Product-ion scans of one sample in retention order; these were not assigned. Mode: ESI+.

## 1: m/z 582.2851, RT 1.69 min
116.069[25%] / 129.102[32%] / 155.080[27%] / 228.132[17%] / 244.131[18%] / 265.133[14%] / 279.131[29%] / 295.102[13%] / 301.119[25%] / 309.992[13%] / 328.149[15%] / 338.180[14%] / 339.170[14%] / 357.181[35%] / 375.978[13%] / 396.183[15%] / 454.230[100%] / 455.224[22%]

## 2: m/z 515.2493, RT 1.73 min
102.056[12%] / 110.068[7%] / 127.088[13%] / 129.101[8%] / 155.081[23%] / 171.122[7%] / 173.090[9%] / 186.122[35%] / 205.077[9%] / 214.132[9%] / 215.140[9%] / 259.089[7%] / 302.136[100%] / 303.135[8%] / 324.154[7%] / 428.086[9%] / 468.735[6%] / 513.280[7%]

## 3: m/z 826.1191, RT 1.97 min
188.072[36%] / 205.099[21%] / 622.029[100%] / 623.032[16%]

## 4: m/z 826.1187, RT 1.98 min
188.071[36%] / 189.076[7%] / 205.097[8%] / 622.028[100%] / 623.033[15%]

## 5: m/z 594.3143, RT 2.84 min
84.045[14%] / 86.098[14%] / 101.072[8%] / 120.083[14%] / 213.127[13%] / 215.141[8%] / 245.113[100%] / 246.117[25%] / 307.170[11%] / 315.187[8%] / 342.181[23%] / 343.186[12%] / 427.271[9%] / 455.268[23%] / 456.271[10%] / 472.296[11%] / 555.346[10%] / 583.329[37%]

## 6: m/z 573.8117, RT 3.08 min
86.098[11%] / 136.078[19%] / 137.075[8%] / 169.133[14%] / 171.149[43%] / 198.134[11%] / 199.143[28%] / 233.163[8%] / 235.107[8%] / 299.180[8%] / 426.219[16%] / 473.277[23%] / 474.743[100%] / 475.248[11%] / 475.747[17%] / 494.210[8%] / 508.246[9%] / 554.350[8%]

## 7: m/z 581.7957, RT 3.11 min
83.060[16%] / 84.043[21%] / 86.096[15%] / 102.055[16%] / 129.101[24%] / 171.149[27%] / 216.957[16%] / 244.128[24%] / 339.180[16%] / 346.312[16%] / 406.216[17%] / 427.273[25%] / 460.242[17%] / 465.885[18%] / 531.310[17%] / 532.269[42%] / 580.280[23%] / 581.795[100%]

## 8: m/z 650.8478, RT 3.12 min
86.095[48%] / 155.081[22%] / 173.129[23%] / 201.122[27%] / 202.129[18%] / 211.146[18%] / 213.122[18%] / 230.114[100%] / 244.127[19%] / 261.162[16%] / 300.188[38%] / 337.225[22%] / 365.223[16%] / 454.165[19%] / 517.277[16%] / 519.587[18%] / 594.324[22%] / 595.894[17%]

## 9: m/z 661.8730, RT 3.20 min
86.097[11%] / 101.072[8%] / 120.077[6%] / 245.114[100%] / 246.114[7%] / 297.193[8%] / 298.180[10%] / 342.181[6%] / 345.716[4%] / 355.162[5%] / 397.248[10%] / 455.262[6%] / 496.315[14%] / 497.315[8%] / 555.336[6%] / 583.328[16%] / 584.333[8%] / 593.366[6%]

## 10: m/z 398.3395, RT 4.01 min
120.081[7%] / 121.029[8%] / 149.013[7%] / 177.032[8%] / 197.012[9%] / 210.033[7%] / 242.906[7%] / 243.988[7%] / 247.938[7%] / 253.978[8%] / 269.996[7%] / 308.018[6%] / 309.057[9%] / 309.900[7%] / 315.374[8%] / 327.953[11%] / 363.051[7%] / 398.340[100%]

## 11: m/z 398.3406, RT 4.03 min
82.978[4%] / 98.092[5%] / 115.961[12%] / 119.009[5%] / 120.080[4%] / 136.917[4%] / 166.979[6%] / 169.091[6%] / 170.059[5%] / 175.031[5%] / 206.940[6%] / 228.939[4%] / 228.978[5%] / 259.996[6%] / 270.125[5%] / 306.947[5%] / 322.074[7%] / 398.339[100%]

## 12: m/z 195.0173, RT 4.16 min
84.961[7%] / 107.050[47%] / 108.055[13%] / 109.056[5%] / 122.086[8%] / 135.045[100%] / 136.049[11%] / 137.174[6%] / 140.916[10%] / 152.903[9%] / 170.988[9%] / 192.891[13%]

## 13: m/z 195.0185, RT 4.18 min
77.037[8%] / 91.054[7%] / 97.055[12%] / 98.060[9%] / 99.065[8%] / 101.951[8%] / 107.049[100%] / 113.942[10%] / 131.000[7%] / 135.047[72%] / 136.920[7%] / 151.050[9%] / 154.074[10%] / 158.008[9%] / 158.925[9%] / 163.018[11%] / 171.008[12%] / 172.029[9%]

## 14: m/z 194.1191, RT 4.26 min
82.980[7%] / 98.057[16%] / 101.947[5%] / 107.052[9%] / 108.079[10%] / 119.002[9%] / 131.001[17%] / 135.044[100%] / 137.164[5%] / 138.099[8%] / 152.019[5%] / 152.933[8%] / 154.940[10%] / 178.938[5%] / 194.116[10%]

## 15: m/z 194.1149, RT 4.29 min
98.063[7%] / 105.045[16%] / 107.049[39%] / 108.049[10%] / 119.055[10%] / 127.040[5%] / 134.061[9%] / 135.043[100%] / 136.046[9%] / 140.038[8%] / 149.012[9%] / 149.109[16%] / 150.974[8%] / 166.924[7%] / 194.115[13%]

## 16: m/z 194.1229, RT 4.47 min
77.038[5%] / 78.042[7%] / 79.052[13%] / 85.945[7%] / 98.060[8%] / 99.002[7%] / 101.932[5%] / 107.048[25%] / 116.001[8%] / 126.953[6%] / 135.045[100%] / 136.045[11%] / 141.130[8%] / 149.011[8%] / 150.076[8%] / 154.940[5%] / 178.119[7%]

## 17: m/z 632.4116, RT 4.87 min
337.255[4%] / 355.264[100%] / 356.267[28%] / 373.275[23%] / 374.276[5%] / 431.277[7%] / 447.243[15%] / 448.247[4%] / 465.253[24%] / 466.255[6%] / 483.263[7%]

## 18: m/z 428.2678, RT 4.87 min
245.153[5%] / 355.263[100%] / 356.267[32%]

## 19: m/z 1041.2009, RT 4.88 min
355.265[27%] / 356.269[10%] / 373.275[60%] / 374.277[16%] / 437.276[6%] / 623.408[15%] / 623.909[9%] / 632.411[100%] / 632.916[77%] / 633.414[36%] / 633.917[13%] / 817.584[30%] / 818.584[14%] / 836.553[7%] / 837.057[10%] / 855.529[62%] / 856.532[33%] / 857.525[12%]

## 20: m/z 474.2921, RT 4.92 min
145.104[6%] / 147.116[6%] / 227.178[6%] / 245.152[14%] / 355.262[86%] / 356.265[31%] / 357.270[7%] / 392.257[9%] / 419.231[5%] / 429.231[10%] / 431.279[100%] / 432.278[35%] / 433.291[8%] / 435.243[7%] / 447.245[36%] / 449.291[6%] / 465.255[66%] / 466.256[17%]

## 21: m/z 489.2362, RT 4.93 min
80.948[48%] / 199.146[14%] / 227.140[19%] / 227.175[19%] / 281.194[19%] / 319.128[15%] / 411.221[32%] / 429.222[27%] / 431.282[36%] / 432.281[32%] / 433.242[25%] / 434.237[51%] / 447.240[90%] / 448.248[27%] / 453.256[59%] / 454.255[30%] / 465.255[100%] / 466.244[19%]

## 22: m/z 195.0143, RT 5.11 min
82.064[12%] / 85.963[7%] / 98.062[8%] / 107.048[61%] / 108.049[8%] / 121.098[8%] / 124.109[8%] / 134.075[10%] / 135.043[100%] / 136.955[9%] / 138.919[10%] / 153.117[7%] / 154.941[16%] / 167.109[9%]

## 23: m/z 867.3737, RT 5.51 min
90.978[7%] / 453.166[100%] / 454.168[18%] / 455.164[10%]

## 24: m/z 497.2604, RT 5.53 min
83.061[62%] / 84.064[11%] / 125.997[12%] / 142.933[8%] / 142.999[18%] / 164.925[16%] / 208.946[11%] / 226.946[13%] / 233.045[12%] / 269.071[8%] / 297.136[9%] / 314.875[8%] / 360.861[9%] / 369.178[15%] / 437.193[100%] / 441.208[8%] / 462.984[11%] / 481.856[12%]

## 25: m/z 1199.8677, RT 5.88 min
415.283[100%] / 416.286[25%] / 417.290[4%] / 433.293[17%] / 434.296[4%] / 807.575[20%] / 808.579[11%]

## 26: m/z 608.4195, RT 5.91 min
357.280[100%] / 358.283[30%] / 359.283[6%] / 412.272[5%] / 431.246[16%] / 432.250[5%] / 449.258[27%] / 450.258[9%] / 467.270[13%]

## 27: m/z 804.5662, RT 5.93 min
357.280[5%] / 415.282[100%] / 416.286[19%] / 433.293[17%]

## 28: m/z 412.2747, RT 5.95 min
93.071[4%] / 109.101[8%] / 119.088[5%] / 135.120[6%] / 147.120[4%] / 149.096[7%] / 173.133[5%] / 201.164[5%] / 221.155[8%] / 225.164[5%] / 235.171[5%] / 247.170[12%] / 261.185[6%] / 275.198[5%] / 339.268[4%] / 357.279[100%] / 358.281[28%] / 395.229[5%]

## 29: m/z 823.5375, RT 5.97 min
211.026[4%] / 239.158[4%] / 391.438[6%] / 431.248[15%] / 432.268[5%] / 433.291[8%] / 437.195[6%] / 437.266[23%] / 467.261[15%] / 468.266[7%] / 541.770[4%] / 617.416[7%] / 626.973[4%] / 627.388[24%] / 627.895[8%] / 628.401[11%] / 757.536[7%] / 823.536[100%]

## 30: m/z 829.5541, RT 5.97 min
313.332[4%] / 322.967[5%] / 415.284[6%] / 437.196[23%] / 437.265[100%] / 438.192[10%] / 438.265[41%] / 450.267[6%] / 451.264[4%] / 455.272[10%] / 628.377[5%] / 633.421[4%] / 757.519[7%] / 793.541[5%] / 825.549[6%] / 826.540[4%] / 829.552[32%]

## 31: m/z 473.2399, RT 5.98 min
80.950[40%] / 82.944[18%] / 355.190[14%] / 357.276[12%] / 395.225[44%] / 396.169[13%] / 413.227[19%] / 415.285[100%] / 416.290[16%] / 419.251[14%] / 420.277[22%] / 431.241[42%] / 433.292[24%] / 437.269[40%] / 438.259[13%] / 448.248[17%] / 449.255[20%] / 467.270[15%]

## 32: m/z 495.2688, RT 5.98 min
116.042[11%] / 188.913[14%] / 245.049[13%] / 255.123[9%] / 263.089[10%] / 294.138[9%] / 319.083[13%] / 414.229[10%] / 431.252[19%] / 433.268[10%] / 437.261[100%] / 438.269[47%] / 449.259[21%] / 450.255[10%] / 452.270[11%] / 465.924[13%] / 467.267[18%] / 468.263[9%]

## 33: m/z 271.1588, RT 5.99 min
146.102[56%] / 161.053[58%] / 186.217[100%] / 197.127[54%] / 202.873[49%] / 213.106[27%] / 216.986[49%] / 243.070[35%] / 255.122[33%] / 256.122[49%] / 263.102[51%] / 269.150[41%]

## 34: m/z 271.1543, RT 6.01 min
95.086[55%] / 98.974[48%] / 131.001[45%] / 135.004[46%] / 139.077[97%] / 184.909[75%] / 186.224[100%] / 187.225[66%] / 211.094[52%] / 211.147[49%] / 213.087[49%] / 213.136[58%] / 232.145[46%] / 232.889[51%] / 232.969[31%] / 254.128[55%] / 254.239[46%] / 269.133[62%]

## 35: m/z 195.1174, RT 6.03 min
81.072[15%] / 84.960[11%] / 92.057[14%] / 98.062[10%] / 107.047[41%] / 107.089[10%] / 108.981[6%] / 135.045[100%] / 136.052[12%] / 150.053[7%] / 156.034[9%] / 169.135[17%] / 176.973[8%] / 177.101[7%]

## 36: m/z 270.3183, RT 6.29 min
95.085[8%] / 110.095[9%] / 142.159[9%] / 147.112[8%] / 152.036[12%] / 172.087[9%] / 179.004[4%] / 180.083[8%] / 186.222[16%] / 253.094[8%] / 254.252[6%] / 270.316[100%]

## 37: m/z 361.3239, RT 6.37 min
90.976[100%] / 121.062[12%] / 158.966[11%] / 162.137[8%] / 164.924[9%] / 171.161[11%] / 184.885[8%] / 201.056[10%] / 299.208[8%] / 302.998[17%] / 318.184[11%] / 358.368[7%]

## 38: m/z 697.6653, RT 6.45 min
141.034[10%] / 158.974[12%] / 200.945[13%] / 216.939[12%] / 226.953[52%] / 252.879[9%] / 262.874[9%] / 354.894[11%] / 358.179[11%] / 358.835[9%] / 360.323[100%] / 361.334[52%] / 385.180[9%] / 397.244[14%] / 439.991[11%] / 487.818[13%] / 494.824[15%] / 497.940[10%]

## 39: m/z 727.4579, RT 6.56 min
128.953[8%] / 216.925[9%] / 233.980[11%] / 252.872[13%] / 305.141[7%] / 321.858[8%] / 322.901[8%] / 378.270[7%] / 394.325[9%] / 457.130[8%] / 477.207[7%] / 490.887[8%] / 520.938[7%] / 589.230[8%] / 641.336[7%] / 665.012[8%] / 665.215[11%] / 727.461[100%]

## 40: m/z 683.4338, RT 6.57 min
90.974[5%] / 125.060[6%] / 128.953[5%] / 138.902[7%] / 226.953[5%] / 276.955[5%] / 293.207[6%] / 298.020[5%] / 306.175[6%] / 345.224[8%] / 352.910[6%] / 362.922[5%] / 371.097[8%] / 423.847[5%] / 672.849[5%] / 680.456[7%] / 681.297[8%] / 683.441[100%]

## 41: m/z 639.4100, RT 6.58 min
119.085[10%] / 158.966[7%] / 190.942[7%] / 210.194[8%] / 226.952[11%] / 228.956[10%] / 241.997[7%] / 300.989[7%] / 310.838[8%] / 345.246[7%] / 346.788[8%] / 367.930[7%] / 377.234[7%] / 385.767[9%] / 445.300[7%] / 475.317[7%] / 637.372[8%] / 639.412[100%]

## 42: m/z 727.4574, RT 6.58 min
117.069[8%] / 132.990[10%] / 226.955[16%] / 252.065[6%] / 257.134[7%] / 282.815[7%] / 320.866[18%] / 322.882[9%] / 371.148[7%] / 389.011[7%] / 432.971[8%] / 524.264[8%] / 546.974[9%] / 547.051[7%] / 612.209[7%] / 665.150[6%] / 670.828[8%] / 727.459[100%]

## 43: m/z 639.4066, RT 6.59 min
111.074[7%] / 177.051[6%] / 199.095[6%] / 200.957[11%] / 216.921[6%] / 226.952[9%] / 237.110[4%] / 295.151[5%] / 346.255[10%] / 369.180[4%] / 378.909[4%] / 399.012[4%] / 400.899[4%] / 457.288[5%] / 504.760[4%] / 573.230[6%] / 636.427[3%] / 639.409[100%]

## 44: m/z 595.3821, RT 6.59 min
83.010[5%] / 90.979[6%] / 167.102[5%] / 184.885[9%] / 190.926[5%] / 200.954[10%] / 216.988[6%] / 232.911[5%] / 252.877[17%] / 303.899[6%] / 311.295[5%] / 312.331[9%] / 314.044[5%] / 340.356[13%] / 383.329[5%] / 407.207[5%] / 592.341[5%] / 595.378[100%]

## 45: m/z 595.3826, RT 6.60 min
90.979[6%] / 128.950[8%] / 158.962[7%] / 167.103[4%] / 184.891[6%] / 199.100[10%] / 252.877[13%] / 284.810[6%] / 303.149[4%] / 319.241[6%] / 323.868[11%] / 328.325[5%] / 331.341[4%] / 388.895[6%] / 509.279[5%] / 526.302[5%] / 572.976[4%] / 595.386[100%]

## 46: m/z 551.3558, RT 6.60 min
80.948[6%] / 109.100[6%] / 153.166[6%] / 158.972[6%] / 163.149[6%] / 171.064[5%] / 184.886[5%] / 238.922[4%] / 321.137[5%] / 345.251[6%] / 397.324[5%] / 465.246[8%] / 466.241[5%] / 511.357[5%] / 548.333[8%] / 549.331[4%] / 549.388[6%] / 551.353[100%]

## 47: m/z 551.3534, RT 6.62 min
158.963[10%] / 185.889[7%] / 188.059[9%] / 283.268[10%] / 287.148[9%] / 318.207[6%] / 335.224[6%] / 343.126[8%] / 345.242[6%] / 346.727[8%] / 371.785[7%] / 393.175[9%] / 459.923[7%] / 488.337[7%] / 495.365[7%] / 531.192[8%] / 548.347[11%] / 551.359[100%]

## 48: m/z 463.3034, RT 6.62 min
83.061[9%] / 116.045[7%] / 142.156[8%] / 156.075[9%] / 178.119[7%] / 185.890[5%] / 211.094[6%] / 252.878[7%] / 329.201[7%] / 337.158[8%] / 346.794[5%] / 352.836[8%] / 368.118[7%] / 375.299[6%] / 393.220[5%] / 399.198[7%] / 405.260[7%] / 463.302[100%]

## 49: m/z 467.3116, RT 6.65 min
111.080[5%] / 125.027[8%] / 184.204[7%] / 184.979[6%] / 211.171[5%] / 279.270[5%] / 284.811[5%] / 303.864[13%] / 325.257[5%] / 337.157[7%] / 363.128[5%] / 364.874[6%] / 421.989[8%] / 448.878[6%] / 464.302[11%] / 464.347[5%] / 465.222[5%] / 467.306[100%]

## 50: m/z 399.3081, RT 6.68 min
121.104[12%] / 128.951[5%] / 174.022[11%] / 201.131[7%] / 214.129[5%] / 265.128[8%] / 352.292[8%] / 357.146[9%] / 397.235[9%] / 399.310[100%]

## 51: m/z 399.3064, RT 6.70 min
128.961[10%] / 136.048[7%] / 149.133[7%] / 161.133[7%] / 192.976[6%] / 281.204[6%] / 291.195[6%] / 302.869[11%] / 303.322[8%] / 303.855[8%] / 311.314[6%] / 323.052[5%] / 343.206[5%] / 399.311[100%]

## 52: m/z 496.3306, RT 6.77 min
83.059[9%] / 90.976[100%] / 141.071[8%] / 158.965[89%] / 179.076[9%] / 185.894[8%] / 216.941[8%] / 226.952[75%] / 236.090[9%] / 282.095[9%] / 295.799[9%] / 298.953[8%] / 311.147[13%] / 361.181[9%] / 411.259[8%] / 455.224[8%] / 467.156[13%] / 496.336[49%]

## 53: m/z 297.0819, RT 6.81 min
90.976[100%] / 97.105[8%] / 158.961[8%] / 174.053[12%] / 175.082[10%] / 192.978[7%] / 200.119[7%] / 202.901[10%] / 226.952[10%] / 228.049[7%] / 236.122[8%] / 257.127[9%] / 265.030[9%] / 267.006[26%] / 268.000[11%] / 268.255[8%] / 271.113[7%] / 295.116[10%]

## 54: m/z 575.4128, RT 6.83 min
158.955[5%] / 175.030[7%] / 200.952[9%] / 225.987[5%] / 226.953[12%] / 255.066[11%] / 337.223[7%] / 370.959[5%] / 438.194[7%] / 467.115[6%] / 477.823[7%] / 505.271[5%] / 514.896[6%] / 515.238[5%] / 517.378[8%] / 573.259[5%] / 573.492[7%] / 575.413[100%]

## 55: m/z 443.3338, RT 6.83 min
128.954[7%] / 158.963[8%] / 184.979[9%] / 185.885[10%] / 193.081[5%] / 200.948[8%] / 263.869[8%] / 269.151[7%] / 283.247[9%] / 304.979[14%] / 373.259[5%] / 381.227[10%] / 403.194[7%] / 439.886[4%] / 443.335[100%]

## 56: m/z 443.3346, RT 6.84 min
103.983[5%] / 104.992[6%] / 128.951[6%] / 174.010[6%] / 175.000[9%] / 184.902[4%] / 259.101[6%] / 260.877[5%] / 292.275[5%] / 304.140[6%] / 332.122[9%] / 358.008[10%] / 382.231[3%] / 406.228[5%] / 443.332[100%]

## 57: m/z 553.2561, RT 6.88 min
128.947[8%] / 171.115[8%] / 210.048[8%] / 216.921[8%] / 226.044[7%] / 226.951[28%] / 282.154[10%] / 298.339[7%] / 349.168[10%] / 419.185[11%] / 437.263[8%] / 442.012[8%] / 550.627[90%] / 551.208[11%] / 551.244[8%] / 551.361[8%] / 551.634[55%] / 553.256[100%]

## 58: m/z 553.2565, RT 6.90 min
90.975[2%] / 158.968[5%] / 226.951[4%] / 250.148[3%] / 283.273[2%] / 298.348[5%] / 346.241[2%] / 349.236[3%] / 350.078[3%] / 419.191[3%] / 420.176[3%] / 499.346[2%] / 537.254[3%] / 550.337[3%] / 550.418[2%] / 550.628[53%] / 551.634[13%] / 553.254[100%]

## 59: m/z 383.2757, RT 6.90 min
114.095[13%] / 123.042[8%] / 200.958[5%] / 209.077[6%] / 211.060[7%] / 265.142[7%] / 287.042[10%] / 381.216[4%] / 383.279[100%]

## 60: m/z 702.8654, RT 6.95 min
90.976[18%] / 93.038[4%] / 128.953[5%] / 158.966[49%] / 191.076[5%] / 206.009[9%] / 226.952[100%] / 227.956[16%] / 238.930[5%] / 303.004[4%] / 352.840[5%] / 362.927[13%] / 430.918[6%] / 475.292[4%] / 513.227[5%] / 633.134[5%] / 661.372[6%] / 688.668[5%]

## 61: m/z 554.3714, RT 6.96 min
90.978[22%] / 172.984[11%] / 193.120[11%] / 198.943[10%] / 222.977[13%] / 226.951[69%] / 257.220[12%] / 283.266[22%] / 371.093[12%] / 373.409[15%] / 391.251[14%] / 410.346[14%] / 437.255[9%] / 518.332[15%] / 551.632[100%] / 552.547[11%] / 552.639[30%] / 554.368[98%]

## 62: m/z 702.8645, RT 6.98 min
90.978[22%] / 128.956[4%] / 137.074[6%] / 158.966[32%] / 200.952[11%] / 226.952[100%] / 362.923[12%] / 453.784[4%] / 633.446[5%]

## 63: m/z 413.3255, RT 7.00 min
148.062[6%] / 210.064[7%] / 269.085[8%] / 275.098[6%] / 345.240[6%] / 347.093[7%] / 371.165[6%] / 372.168[12%] / 411.221[6%] / 411.307[5%] / 413.322[100%]

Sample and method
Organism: Parabacteroides
Mass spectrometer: maXis
Study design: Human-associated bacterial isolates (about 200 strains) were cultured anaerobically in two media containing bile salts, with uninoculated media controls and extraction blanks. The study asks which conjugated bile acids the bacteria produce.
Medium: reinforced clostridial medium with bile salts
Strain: Parabacteroides sp. D13
Material: bacterial culture
Method: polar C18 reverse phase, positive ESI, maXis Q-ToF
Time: 72 h anaerobic incubation
Extract: methanol
Title: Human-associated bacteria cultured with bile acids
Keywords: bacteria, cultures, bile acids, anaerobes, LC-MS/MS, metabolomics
